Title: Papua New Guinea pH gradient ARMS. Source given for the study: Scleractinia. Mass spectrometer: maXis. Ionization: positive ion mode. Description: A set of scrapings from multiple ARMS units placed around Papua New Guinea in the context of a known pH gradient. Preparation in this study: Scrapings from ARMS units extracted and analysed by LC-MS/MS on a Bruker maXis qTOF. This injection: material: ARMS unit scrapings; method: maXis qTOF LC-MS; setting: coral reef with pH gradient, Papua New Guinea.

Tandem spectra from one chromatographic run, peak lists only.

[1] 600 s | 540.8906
mz_array: [129.9908, 132.9871, 158.9656, 181.0772, 198.0786, 200.9548, 201.9515, 202.9567, 216.1410, 226.9490, 242.0699, 252.9526, 265.9590, 268.8435, 270.9922, 336.9373, 337.1565, 379.9236, 398.8669, 471.3433, 538.4879, 538.6311]
intensity_array: [214, 120, 239, 102, 93, 1000, 127, 123, 118, 434, 89, 86, 86, 93, 130, 261, 130, 127, 116, 82, 95, 91]

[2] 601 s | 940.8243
mz_array: [158.9586, 226.9517, 294.9424, 362.9384, 364.9305, 430.9084, 474.2124, 485.2229, 498.9088, 500.9682, 515.8886, 634.8658, 650.8737, 666.8433, 702.8478, 703.8456, 736.8427, 770.8664, 802.9092, 804.8297, 877.3619, 887.2755]
intensity_array: [136, 1000, 151, 145, 173, 176, 222, 179, 222, 145, 139, 139, 179, 145, 142, 164, 179, 157, 148, 210, 154, 161]

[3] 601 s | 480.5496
mz_array: [150.1225, 181.0800, 184.0783, 186.0439, 200.9470, 207.1345, 233.1129, 240.0584, 242.2713, 264.1296, 264.9259, 310.9313, 327.0958, 335.1861, 343.2204, 350.9695, 371.1537, 413.2798, 440.2674, 477.3423, 480.5505]
intensity_array: [95, 123, 84, 99, 74, 95, 106, 100, 82, 78, 78, 93, 67, 99, 78, 59, 54, 97, 65, 65, 1000]

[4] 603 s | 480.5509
mz_array: [90.9744, 150.1421, 174.9966, 195.0987, 216.9261, 217.9914, 230.9337, 242.2962, 243.2886, 249.1123, 251.1267, 269.8759, 279.2306, 290.1403, 327.9821, 413.1263, 413.2639, 414.1990, 428.2781, 433.2637, 441.3039, 480.5500]
intensity_array: [60, 90, 124, 75, 75, 58, 94, 68, 66, 83, 48, 87, 78, 92, 73, 78, 83, 97, 82, 54, 51, 1000]

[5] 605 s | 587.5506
mz_array: [158.9689, 176.9394, 201.9514, 226.9535, 296.9627, 320.8698, 336.9336, 337.7668, 362.9330, 371.1611, 380.9443, 382.3050, 385.8894, 404.9174, 404.9671, 406.9503, 440.2044, 454.1976, 468.8491, 472.8999, 585.5649, 587.5504]
intensity_array: [183, 112, 112, 105, 112, 101, 86, 90, 127, 116, 99, 107, 94, 86, 99, 109, 88, 88, 90, 127, 90, 1000]

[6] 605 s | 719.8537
mz_array: [158.9662, 226.9505, 242.9309, 243.9410, 243.9933, 265.9604, 294.9427, 310.8323, 311.9315, 362.9247, 381.9899, 408.1371, 443.9201, 447.8942, 451.1912, 462.8698, 472.9041, 490.8765, 537.9290, 540.9196, 594.9387, 685.9819]
intensity_array: [141, 1000, 206, 352, 117, 119, 151, 124, 122, 337, 119, 127, 151, 119, 134, 194, 129, 124, 119, 122, 122, 144]

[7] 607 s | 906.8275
mz_array: [158.9636, 226.9557, 256.9150, 294.9416, 310.9131, 362.9251, 430.9148, 431.9091, 432.9277, 446.4186, 498.9001, 566.8857, 567.9109, 634.8706, 711.8245, 720.5217, 724.2285, 735.8270, 770.8655, 770.8740, 833.8275, 906.8184]
intensity_array: [348, 1000, 135, 110, 112, 516, 821, 112, 174, 108, 589, 114, 148, 262, 127, 105, 110, 108, 127, 105, 127, 103]

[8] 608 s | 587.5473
mz_array: [158.9631, 200.9561, 226.9527, 227.9614, 245.0210, 264.9362, 265.9591, 273.1852, 310.3106, 328.8842, 373.1740, 385.1637, 404.9238, 454.8522, 455.2513, 519.2673, 521.3055, 528.4319, 545.2482, 560.0367, 585.4304, 587.5485]
intensity_array: [120, 154, 475, 134, 100, 100, 102, 113, 100, 104, 102, 145, 102, 111, 104, 165, 104, 109, 161, 143, 104, 1000]

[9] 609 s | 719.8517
mz_array: [129.9866, 156.1067, 158.9689, 174.9494, 200.9544, 205.0065, 226.9527, 227.9512, 242.9382, 243.9447, 244.9752, 289.9305, 294.9347, 362.9247, 378.9117, 391.2218, 397.2795, 404.9201, 443.9297, 517.3236, 540.8979, 714.7550]
intensity_array: [137, 151, 149, 137, 144, 117, 1000, 175, 199, 170, 151, 125, 237, 321, 218, 132, 120, 156, 146, 158, 166, 125]

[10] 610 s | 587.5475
mz_array: [112.0886, 117.0711, 135.0034, 158.9654, 179.9816, 200.9541, 201.9550, 268.9359, 294.0492, 294.9371, 295.8299, 352.9047, 354.2668, 385.2189, 388.8993, 419.4089, 519.3768, 530.5117, 540.8894, 585.4802, 585.5419, 587.5477]
intensity_array: [90, 126, 95, 99, 86, 279, 130, 122, 94, 177, 99, 97, 103, 86, 103, 120, 88, 107, 107, 95, 99, 1000]

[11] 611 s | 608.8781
mz_array: [106.9445, 129.9889, 158.9650, 200.9519, 202.9856, 226.9529, 243.9474, 265.9640, 270.9722, 277.1601, 304.9179, 336.9265, 340.9023, 362.9259, 378.9039, 405.3328, 472.9099, 500.2480, 541.2962, 575.8777, 606.4370, 607.3656]
intensity_array: [67, 90, 229, 1000, 85, 372, 73, 81, 70, 68, 71, 99, 121, 87, 76, 67, 73, 78, 68, 122, 81, 76]

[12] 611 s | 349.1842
mz_array: [110.0351, 149.1344, 173.0750, 189.0942, 230.1512, 240.1360, 246.2250, 349.1841]
intensity_array: [140, 140, 104, 122, 131, 98, 125, 1000]

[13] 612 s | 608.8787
mz_array: [107.9635, 159.9719, 190.9376, 195.0006, 200.9543, 215.9922, 226.9521, 243.9412, 252.8866, 265.9664, 268.9343, 270.9824, 276.9346, 279.2012, 336.9312, 344.8266, 351.2497, 362.9243, 404.9355, 473.3337, 502.8728, 606.4512]
intensity_array: [84, 102, 100, 112, 1000, 104, 544, 95, 97, 234, 100, 210, 86, 87, 346, 91, 84, 97, 84, 86, 93, 100]

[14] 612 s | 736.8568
mz_array: [158.9642, 187.0390, 226.9543, 294.9394, 326.8947, 348.3315, 362.9269, 396.9223, 397.9099, 420.8791, 430.9130, 431.9172, 449.4226, 462.8665, 462.9050, 498.8972, 499.8960, 515.8893, 518.9133, 566.8900, 608.8845, 634.8768]
intensity_array: [265, 167, 1000, 144, 150, 167, 521, 164, 164, 147, 395, 164, 138, 164, 222, 357, 153, 150, 147, 326, 141, 242]

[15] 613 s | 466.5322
mz_array: [135.0054, 155.0119, 158.9630, 159.9713, 177.1225, 226.9497, 226.9827, 252.8739, 262.8701, 265.9541, 309.1371, 331.1653, 364.9842, 402.1853, 408.0094, 425.1006, 437.2457, 443.2420, 460.6897, 463.3076, 464.3020, 466.5334]
intensity_array: [122, 99, 418, 152, 127, 223, 137, 111, 104, 137, 132, 96, 76, 99, 99, 86, 99, 104, 84, 116, 167, 1000]

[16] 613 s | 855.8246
mz_array: [162.0680, 200.9547, 226.9523, 243.9483, 310.0160, 310.0405, 310.9272, 362.9262, 430.9092, 431.9082, 446.9081, 447.9072, 465.2458, 514.8765, 514.9631, 515.8939, 516.9362, 553.8321, 667.8610, 809.8785, 853.6570, 853.7302]
intensity_array: [172, 278, 1000, 172, 176, 185, 252, 307, 297, 198, 320, 329, 188, 166, 166, 192, 182, 172, 169, 195, 179, 457]

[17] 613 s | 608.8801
mz_array: [129.9910, 132.9897, 158.9725, 200.9532, 201.9575, 226.9550, 243.9535, 268.9583, 270.9800, 316.1821, 336.9287, 337.9338, 338.9234, 362.9231, 403.9354, 404.9133, 405.9338, 431.9354, 443.9254, 472.9072, 475.9310, 571.0781]
intensity_array: [169, 146, 331, 659, 127, 529, 122, 135, 201, 127, 1000, 151, 124, 257, 138, 653, 243, 161, 130, 156, 146, 148]

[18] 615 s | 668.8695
mz_array: [158.9679, 216.9145, 226.9538, 268.9517, 312.9172, 336.9269, 357.3632, 362.9274, 363.9293, 394.8791, 395.8922, 404.9216, 430.9125, 462.8622, 463.8690, 465.2349, 478.8704, 498.8899, 530.8774, 566.8911, 605.4420, 665.3793]
intensity_array: [120, 125, 1000, 133, 128, 128, 112, 173, 291, 115, 136, 163, 416, 112, 112, 187, 144, 288, 112, 205, 133, 123]

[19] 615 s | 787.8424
mz_array: [176.9477, 226.9520, 242.9288, 295.0938, 362.9228, 378.9106, 378.9861, 391.1468, 431.9187, 472.8987, 514.8909, 516.9250, 528.9350, 529.0265, 534.3221, 537.9302, 583.4958, 601.0672, 654.5405, 718.6546, 723.4948, 744.8879]
intensity_array: [146, 1000, 217, 157, 220, 166, 177, 166, 183, 160, 292, 151, 151, 151, 143, 146, 171, 146, 166, 143, 143, 154]

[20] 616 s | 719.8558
mz_array: [117.0881, 158.9635, 200.9636, 226.9503, 243.9429, 244.9461, 257.9245, 265.9589, 289.1515, 294.9444, 310.9291, 313.2764, 351.1789, 358.1763, 362.9331, 378.9156, 395.9001, 406.9850, 430.9101, 540.8884, 598.8541, 717.4067]
intensity_array: [155, 247, 172, 1000, 252, 191, 150, 222, 177, 224, 421, 161, 147, 169, 393, 208, 183, 166, 371, 186, 194, 158]

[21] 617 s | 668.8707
mz_array: [90.9774, 158.9648, 226.9510, 259.9098, 294.9419, 295.9489, 328.9271, 362.9266, 382.0138, 428.9374, 430.9128, 434.9057, 434.9638, 454.0159, 464.8961, 464.9366, 465.2456, 498.8997, 498.9326, 566.8802, 608.8939, 634.8609]
intensity_array: [176, 135, 1000, 143, 135, 187, 130, 446, 135, 132, 286, 143, 173, 159, 141, 135, 184, 222, 146, 246, 176, 138]

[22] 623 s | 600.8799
mz_array: [120.9875, 158.9659, 161.0128, 165.0071, 200.9475, 226.9529, 239.1217, 294.9324, 298.9138, 328.8992, 336.9297, 350.9543, 362.9288, 363.9316, 365.7708, 404.9229, 430.9089, 498.9090, 499.8637, 502.8805, 532.5649, 567.8870]
intensity_array: [146, 692, 134, 198, 268, 1000, 137, 140, 137, 137, 134, 146, 329, 146, 134, 146, 134, 326, 146, 162, 156, 204]

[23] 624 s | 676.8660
mz_array: [158.9611, 200.9508, 216.9226, 226.9532, 265.9570, 270.9727, 336.9268, 362.9326, 375.9843, 401.9396, 404.9178, 430.9144, 439.8741, 446.8905, 469.9221, 470.9495, 472.8991, 473.8605, 498.9026, 582.9027, 650.8572, 674.8666]
intensity_array: [138, 214, 165, 270, 210, 232, 746, 263, 143, 223, 1000, 217, 188, 154, 161, 123, 263, 125, 154, 132, 130, 127]

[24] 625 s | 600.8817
mz_array: [158.9637, 200.9515, 226.9497, 227.9541, 228.9530, 260.9721, 261.1008, 294.9409, 311.9312, 336.9346, 362.9210, 363.9154, 394.8862, 398.1233, 415.2597, 430.9102, 446.8933, 463.1947, 498.8987, 545.4598, 598.3943, 599.3051]
intensity_array: [330, 178, 1000, 347, 209, 175, 215, 178, 219, 232, 458, 178, 202, 185, 172, 384, 192, 168, 296, 168, 202, 192]

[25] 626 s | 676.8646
mz_array: [158.9644, 200.9515, 226.9526, 227.1499, 268.9410, 268.9638, 270.9761, 319.1534, 336.9279, 399.2200, 401.9381, 402.9401, 404.9211, 406.9474, 413.2628, 429.1588, 431.9338, 472.8962, 544.3382, 545.3436, 591.4529, 645.1325]
intensity_array: [430, 329, 770, 230, 180, 186, 207, 193, 1000, 203, 258, 214, 403, 197, 180, 183, 183, 410, 217, 227, 183, 220]

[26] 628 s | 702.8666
mz_array: [134.9959, 158.9654, 226.9524, 226.9922, 227.9535, 228.9553, 251.0916, 294.9383, 362.9266, 430.9126, 431.9227, 498.8977, 566.8779]
intensity_array: [34, 75, 1000, 41, 45, 34, 30, 113, 200, 101, 52, 31, 40]

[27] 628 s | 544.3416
mz_array: [115.0360, 121.9636, 125.9356, 135.0020, 158.9636, 200.9533, 218.9223, 226.9488, 252.8829, 252.9651, 254.8806, 265.9666, 270.9855, 271.0145, 271.9753, 340.1668, 459.0541, 477.2376, 507.4969, 511.8416, 542.3600, 544.3430]
intensity_array: [80, 66, 60, 88, 73, 79, 67, 96, 56, 72, 67, 62, 48, 49, 65, 89, 53, 78, 49, 68, 48, 1000]

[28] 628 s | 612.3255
mz_array: [135.0025, 136.0570, 140.9615, 158.9662, 195.0039, 200.9549, 226.9496, 227.9547, 243.9560, 270.9818, 276.1232, 310.9165, 378.9000, 380.9365, 393.2624, 421.9052, 447.8914, 503.3136, 543.3941, 544.3417, 545.3483, 546.3491]
intensity_array: [111, 122, 98, 89, 81, 303, 309, 104, 90, 226, 90, 90, 94, 111, 122, 85, 89, 85, 109, 1000, 286, 235]

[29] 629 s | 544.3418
mz_array: [107.9675, 129.9840, 149.0199, 158.9643, 173.0772, 183.0590, 200.9541, 216.9226, 225.0048, 226.9505, 242.9315, 243.9451, 269.1275, 279.0445, 283.0782, 326.1713, 343.0397, 352.9931, 478.2905, 511.7563, 542.3000, 544.3359]
intensity_array: [111, 122, 120, 126, 124, 137, 220, 98, 120, 126, 100, 129, 113, 118, 102, 113, 98, 129, 131, 98, 100, 1000]

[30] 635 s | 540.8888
mz_array: [90.9763, 129.9896, 132.9896, 135.0018, 158.9677, 174.9598, 200.9522, 202.9513, 226.9497, 254.2872, 268.9450, 286.1911, 331.1724, 340.1344, 399.8656, 470.3852, 471.3655, 473.3465, 475.3274, 485.3549, 492.5676, 539.0429]
intensity_array: [115, 100, 113, 210, 100, 169, 1000, 133, 187, 97, 118, 133, 138, 100, 125, 118, 113, 135, 171, 97, 107, 105]

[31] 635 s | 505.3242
mz_array: [146.9766, 151.0625, 158.9602, 168.0121, 197.9780, 226.9526, 247.2031, 253.1049, 265.9670, 299.0762, 302.2163, 311.0961, 319.1437, 346.1582, 369.2089, 393.2828, 437.3369, 438.3434, 439.3538, 442.1197, 503.3837, 505.3167]
intensity_array: [99, 118, 95, 91, 70, 205, 72, 103, 61, 74, 84, 116, 74, 110, 82, 74, 1000, 158, 72, 65, 72, 105]

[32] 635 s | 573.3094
mz_array: [119.9981, 150.1299, 174.9392, 218.9210, 226.9436, 233.9190, 243.9425, 301.2069, 312.2590, 320.9987, 331.1543, 338.9352, 343.2577, 355.1243, 362.9376, 374.2123, 436.9377, 437.3387, 438.3400, 439.3472, 445.2637, 571.3156]
intensity_array: [156, 187, 141, 115, 262, 133, 190, 133, 179, 150, 150, 124, 156, 115, 104, 210, 112, 1000, 331, 147, 158, 161]

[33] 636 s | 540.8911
mz_array: [90.9741, 129.9872, 135.0040, 158.9636, 200.9508, 226.9534, 252.8793, 254.2960, 265.9653, 266.9570, 267.1196, 268.9670, 282.3081, 325.1292, 401.2943, 473.3104, 492.5749, 493.5471, 502.4917, 502.5229, 503.5030, 538.3391]
intensity_array: [155, 292, 149, 379, 1000, 360, 171, 140, 149, 143, 202, 199, 168, 165, 149, 149, 177, 161, 152, 189, 161, 146]

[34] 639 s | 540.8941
mz_array: [90.9781, 132.9918, 139.1480, 158.9669, 179.1036, 199.9766, 200.9530, 226.9555, 252.8735, 254.2806, 265.9602, 266.8535, 268.9448, 298.9210, 310.9238, 339.0448, 357.1633, 359.8651, 363.1306, 393.2074, 409.1029, 503.4836]
intensity_array: [108, 98, 98, 210, 139, 125, 1000, 325, 98, 105, 147, 142, 108, 98, 105, 120, 98, 98, 152, 105, 154, 105]

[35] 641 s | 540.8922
mz_array: [129.9862, 135.0052, 136.0060, 158.9642, 197.9665, 200.9506, 201.9542, 226.9514, 243.9400, 254.2741, 270.0718, 270.9860, 282.3152, 304.1599, 320.8520, 333.9482, 336.9225, 407.2290, 471.3993, 479.3137, 503.5057, 539.3655]
intensity_array: [157, 124, 183, 202, 155, 1000, 194, 416, 149, 146, 169, 185, 157, 126, 146, 124, 166, 171, 132, 146, 129, 160]

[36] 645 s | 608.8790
mz_array: [158.9695, 200.9512, 226.9527, 227.9545, 265.9618, 268.9678, 270.9746, 306.8833, 336.9281, 362.9190, 378.0246, 379.9125, 401.9432, 404.9141, 406.9435, 430.9143, 469.9324, 472.9022, 493.3749, 495.0960, 498.9081, 607.3661]
intensity_array: [163, 485, 406, 151, 233, 153, 151, 131, 1000, 225, 129, 240, 129, 267, 238, 131, 144, 139, 149, 156, 131, 131]

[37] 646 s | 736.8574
mz_array: [90.9781, 158.9667, 226.9523, 243.9346, 270.9821, 294.9302, 328.2054, 362.9260, 394.8891, 430.9129, 431.2650, 431.9230, 432.9529, 494.5617, 498.9044, 499.8866, 566.8794, 610.9186, 634.8730, 702.8658, 718.7285, 720.8482]
intensity_array: [91, 105, 1000, 91, 84, 155, 92, 443, 129, 505, 92, 287, 85, 106, 253, 85, 85, 138, 129, 216, 94, 87]

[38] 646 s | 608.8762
mz_array: [134.9984, 200.9544, 216.8527, 226.9518, 235.1289, 243.9346, 265.9612, 268.9586, 270.9806, 294.9377, 311.9283, 333.9559, 336.9279, 402.9528, 404.9074, 405.9172, 437.1163, 447.9594, 472.8867, 541.8787, 544.9221, 579.9049]
intensity_array: [159, 1000, 146, 461, 199, 165, 458, 315, 327, 178, 174, 181, 944, 165, 312, 140, 168, 174, 143, 178, 162, 171]

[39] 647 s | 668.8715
mz_array: [158.9665, 226.9544, 227.9612, 258.9015, 291.1956, 336.9195, 362.9272, 364.9388, 366.2971, 430.9122, 431.9434, 494.5617, 498.8966, 502.8816, 505.2140, 505.3392, 531.7259, 533.2230, 533.3839, 566.8865, 625.8698, 631.8987]
intensity_array: [272, 1000, 96, 125, 119, 109, 468, 132, 100, 483, 153, 111, 221, 111, 106, 111, 104, 109, 111, 230, 115, 113]

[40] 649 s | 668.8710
mz_array: [158.9649, 189.1431, 226.9502, 227.9579, 259.9063, 277.1627, 295.9452, 327.0814, 345.0701, 357.1445, 362.9292, 363.9388, 430.9135, 431.9015, 438.9196, 498.9062, 499.9086, 566.8907, 593.1104, 598.0109, 629.3763, 634.8577]
intensity_array: [84, 65, 1000, 70, 84, 73, 81, 65, 64, 74, 253, 139, 304, 87, 70, 95, 71, 203, 64, 64, 73, 164]

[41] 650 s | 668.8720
mz_array: [158.9619, 197.9723, 201.9516, 226.9523, 227.9484, 258.9544, 294.9446, 301.9152, 336.9346, 362.9200, 381.3021, 401.9374, 425.2479, 430.9102, 432.0878, 434.8889, 498.9046, 502.8812, 505.0972, 524.2031, 566.8881, 665.5222]
intensity_array: [210, 140, 216, 1000, 155, 157, 286, 125, 163, 499, 128, 172, 131, 685, 128, 131, 426, 143, 157, 134, 321, 131]

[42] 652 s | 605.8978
mz_array: [129.9855, 158.9602, 163.0142, 178.0956, 193.0856, 197.9778, 200.9513, 225.0376, 226.9492, 239.9596, 243.9370, 258.1063, 265.9613, 266.9673, 268.9368, 298.9210, 336.9377, 364.9380, 541.1328, 590.6411, 603.4692, 604.2468]
intensity_array: [216, 246, 155, 147, 132, 147, 1000, 157, 442, 114, 269, 114, 431, 94, 107, 132, 173, 145, 107, 122, 183, 114]

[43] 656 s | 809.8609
mz_array: [150.1275, 158.9682, 200.9610, 226.9530, 265.9624, 336.9300, 354.8990, 362.9273, 401.9377, 430.9214, 469.9236, 472.9138, 488.8331, 514.8946, 540.9107, 566.8759, 580.8683, 595.8472, 603.9925, 651.8821, 678.8754, 786.8619]
intensity_array: [216, 250, 267, 1000, 638, 431, 216, 220, 621, 646, 401, 513, 211, 233, 276, 220, 220, 216, 220, 237, 224, 228]

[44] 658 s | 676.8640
mz_array: [129.9906, 158.9601, 200.9548, 226.9506, 265.9615, 294.9489, 336.9276, 338.9930, 362.9302, 401.9478, 404.9120, 406.9421, 430.9125, 439.3402, 470.9269, 474.9553, 498.9019, 540.8820, 606.8906, 609.8456, 610.3126, 651.8226]
intensity_array: [182, 189, 333, 636, 300, 199, 1000, 205, 360, 232, 529, 192, 320, 182, 242, 205, 394, 222, 192, 185, 212, 202]

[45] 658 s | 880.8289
mz_array: [158.9617, 217.1074, 226.9518, 243.9403, 310.9163, 362.9332, 430.9177, 451.2078, 469.9137, 470.9281, 537.9133, 540.8867, 542.9000, 566.9003, 608.8792, 612.9705, 634.8552, 676.8574, 744.8505, 812.8411, 877.7174, 878.7391]
intensity_array: [367, 329, 1000, 348, 397, 659, 640, 354, 342, 354, 491, 603, 342, 304, 857, 317, 329, 397, 441, 385, 534, 478]

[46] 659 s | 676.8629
mz_array: [200.9513, 226.9490, 239.9628, 250.1812, 270.9775, 294.9395, 335.9310, 336.9267, 362.9306, 379.9081, 401.9461, 404.9158, 406.9444, 430.9140, 439.2240, 446.8960, 472.2339, 472.9022, 542.9213, 566.8799, 582.8678, 607.8724]
intensity_array: [354, 659, 171, 227, 227, 167, 214, 1000, 391, 244, 522, 247, 318, 321, 204, 191, 194, 321, 187, 264, 171, 171]

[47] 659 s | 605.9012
mz_array: [128.9514, 158.9661, 159.9667, 200.9529, 201.9487, 226.9524, 229.0048, 236.0971, 242.9263, 243.9500, 265.9604, 266.9619, 294.9532, 336.9302, 337.9207, 369.0824, 371.8979, 374.8936, 375.9541, 444.9441, 603.2590, 603.4378]
intensity_array: [128, 314, 150, 1000, 118, 639, 130, 123, 147, 140, 509, 125, 118, 145, 138, 118, 115, 115, 177, 130, 120, 118]

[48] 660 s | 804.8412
mz_array: [158.9643, 226.9498, 226.9865, 227.9570, 294.9427, 362.9337, 401.9290, 430.9185, 431.9294, 462.2919, 462.9169, 502.7825, 502.8806, 533.1807, 567.9107, 634.8798, 669.1975, 670.8614, 704.8799, 711.8190, 771.8441, 802.5421]
intensity_array: [518, 1000, 218, 244, 156, 349, 169, 681, 169, 169, 160, 218, 179, 166, 179, 186, 218, 186, 215, 182, 163, 163]

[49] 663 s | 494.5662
mz_array: [123.1159, 129.9931, 158.9654, 218.9296, 223.2083, 226.9521, 242.2868, 242.9223, 252.1336, 270.3108, 276.1631, 288.9380, 300.9201, 320.2928, 339.1402, 353.1316, 357.1468, 424.9606, 426.3608, 428.9701, 448.3553, 494.5666]
intensity_array: [58, 67, 117, 70, 42, 55, 33, 62, 43, 44, 60, 31, 28, 50, 59, 46, 42, 42, 43, 36, 26, 1000]

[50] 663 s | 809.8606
mz_array: [150.1249, 158.9599, 200.9460, 226.9509, 265.9605, 270.9755, 291.1546, 336.9254, 337.9391, 361.0630, 362.9296, 363.9263, 369.2125, 395.1752, 403.9268, 404.9115, 430.9184, 469.9299, 556.8577, 601.1836, 786.8317, 806.4321]
intensity_array: [293, 284, 182, 1000, 410, 148, 170, 664, 204, 151, 306, 173, 188, 265, 182, 414, 355, 238, 151, 164, 198, 176]

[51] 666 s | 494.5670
mz_array: [90.9779, 158.9663, 212.1190, 218.9174, 221.0770, 222.9582, 226.9539, 270.3168, 276.1923, 281.1357, 287.1405, 324.2472, 359.1400, 382.3085, 427.2110, 462.8137, 483.2251, 491.2112, 492.3454, 492.5353, 494.5638]
intensity_array: [83, 69, 46, 62, 59, 48, 55, 39, 48, 60, 80, 59, 70, 56, 65, 55, 42, 28, 55, 45, 1000]

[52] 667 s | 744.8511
mz_array: [129.9886, 133.9826, 158.9690, 200.9522, 226.9502, 227.9576, 242.9281, 265.9629, 270.9831, 333.9452, 336.9294, 362.9292, 363.1794, 363.9250, 401.9262, 404.9128, 423.8981, 430.9104, 434.2409, 469.9095, 501.3195, 580.8340]
intensity_array: [154, 144, 160, 738, 1000, 207, 149, 144, 254, 162, 340, 288, 149, 167, 183, 157, 199, 463, 149, 144, 170, 136]

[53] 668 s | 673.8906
mz_array: [129.9861, 150.1247, 158.9680, 200.9539, 200.9993, 226.9504, 243.9435, 263.1211, 265.9641, 268.9414, 300.0158, 301.2062, 336.9279, 362.9254, 366.9134, 379.9115, 401.9364, 404.9067, 430.9207, 582.8790, 605.4697, 671.9697]
intensity_array: [401, 221, 1000, 347, 194, 667, 163, 177, 296, 231, 156, 170, 432, 153, 170, 167, 156, 245, 173, 173, 156, 201]

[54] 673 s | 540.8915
mz_array: [106.9503, 123.0408, 129.9886, 132.9871, 135.0003, 135.0237, 158.9683, 163.0420, 175.9533, 197.9793, 200.9516, 226.9509, 265.9685, 268.9576, 270.9785, 277.1891, 319.2143, 334.8653, 336.9298, 362.9560, 473.3544, 538.3399]
intensity_array: [161, 158, 246, 328, 107, 136, 139, 148, 136, 230, 1000, 423, 208, 123, 173, 120, 173, 139, 129, 142, 123, 155]

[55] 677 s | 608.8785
mz_array: [158.9656, 200.9534, 226.9535, 239.9783, 243.9346, 265.9658, 270.9785, 294.9431, 307.9447, 333.9450, 334.9459, 336.9242, 337.9246, 362.9269, 403.9469, 404.9156, 434.2210, 447.9157, 514.8994, 543.4968, 583.9073, 606.6810]
intensity_array: [334, 946, 644, 212, 191, 331, 230, 198, 201, 201, 183, 1000, 299, 367, 216, 658, 194, 248, 198, 216, 324, 212]

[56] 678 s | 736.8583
mz_array: [124.0410, 132.9875, 158.9642, 211.9315, 226.9519, 243.9445, 352.8895, 362.9265, 364.9315, 393.9073, 401.9544, 422.8924, 430.9135, 435.1556, 498.9009, 499.9077, 515.8945, 531.8644, 601.1948, 634.8843, 634.9300, 702.8677]
intensity_array: [166, 118, 516, 128, 1000, 142, 163, 623, 123, 139, 150, 118, 725, 118, 184, 144, 118, 118, 123, 283, 160, 243]

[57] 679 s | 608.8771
mz_array: [129.9912, 200.9523, 226.9505, 243.9320, 249.1630, 265.9598, 265.9967, 266.9619, 268.9465, 277.1701, 336.9297, 362.9199, 401.9583, 404.9140, 406.9734, 430.9135, 446.3738, 447.9145, 567.8872, 578.3737, 583.8620, 606.4177]
intensity_array: [138, 461, 475, 121, 238, 316, 143, 121, 321, 124, 1000, 204, 126, 323, 114, 114, 109, 112, 121, 112, 112, 135]

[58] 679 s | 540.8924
mz_array: [90.9708, 129.9889, 130.9892, 134.0200, 135.0001, 158.9654, 197.9672, 200.8929, 200.9544, 201.9605, 226.9507, 263.2061, 265.9604, 266.9811, 271.9894, 336.9266, 380.9067, 483.5291, 491.8355, 492.5729, 495.2177, 539.3104]
intensity_array: [159, 147, 128, 147, 131, 269, 137, 97, 1000, 91, 572, 97, 159, 144, 134, 137, 141, 88, 137, 131, 119, 150]

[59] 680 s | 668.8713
mz_array: [158.9675, 164.9157, 176.9797, 226.9510, 227.9533, 276.9316, 294.9232, 311.2616, 354.1767, 362.9278, 381.2447, 382.3102, 394.8835, 430.9128, 431.9242, 447.9225, 498.8930, 537.9031, 566.8813, 566.8981, 567.8967, 634.8858]
intensity_array: [226, 136, 129, 1000, 156, 124, 176, 124, 139, 613, 117, 159, 131, 558, 127, 134, 305, 117, 191, 146, 134, 241]

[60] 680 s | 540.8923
mz_array: [107.9672, 129.9866, 130.9846, 132.9898, 135.0010, 158.9653, 197.9784, 200.9523, 201.9601, 206.0824, 254.2845, 270.9784, 271.0777, 271.9861, 282.3177, 283.2800, 338.2546, 505.2818, 509.2352, 511.3571, 524.2864, 538.3510]
intensity_array: [79, 216, 101, 77, 108, 171, 77, 1000, 88, 117, 94, 164, 94, 79, 86, 77, 90, 122, 74, 104, 119, 74]

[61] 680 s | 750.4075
mz_array: [158.9659, 200.9507, 226.9522, 270.9813, 298.9803, 299.9239, 307.1601, 336.9236, 339.9625, 362.9229, 369.0451, 430.9230, 507.3328, 523.9766, 556.8834, 566.8917, 709.2856, 709.3810, 710.3837, 711.3828, 712.3890, 747.8487]
intensity_array: [226, 123, 467, 129, 129, 126, 131, 126, 136, 244, 131, 121, 176, 142, 147, 123, 126, 874, 641, 1000, 181, 147]

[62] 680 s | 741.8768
mz_array: [129.9889, 158.9647, 192.0119, 200.9507, 226.9537, 265.9619, 267.9705, 285.0782, 294.9388, 336.9232, 339.7998, 362.9270, 401.9383, 404.9173, 430.9156, 434.8940, 467.2533, 469.9243, 472.9064, 537.2295, 579.9110, 582.8958]
intensity_array: [142, 160, 174, 410, 1000, 305, 160, 157, 212, 776, 145, 427, 308, 477, 346, 195, 145, 186, 206, 183, 154, 174]

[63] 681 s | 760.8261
mz_array: [158.9660, 216.9282, 226.9539, 265.9657, 270.9787, 294.9425, 336.9249, 352.8929, 353.9070, 371.2237, 404.9215, 420.8832, 434.8857, 472.8995, 474.9420, 488.9839, 498.9152, 566.8859, 580.4766, 694.4962, 707.8552, 757.5270]
intensity_array: [515, 225, 1000, 167, 187, 241, 235, 244, 228, 170, 174, 277, 206, 289, 167, 190, 164, 187, 174, 164, 222, 177]
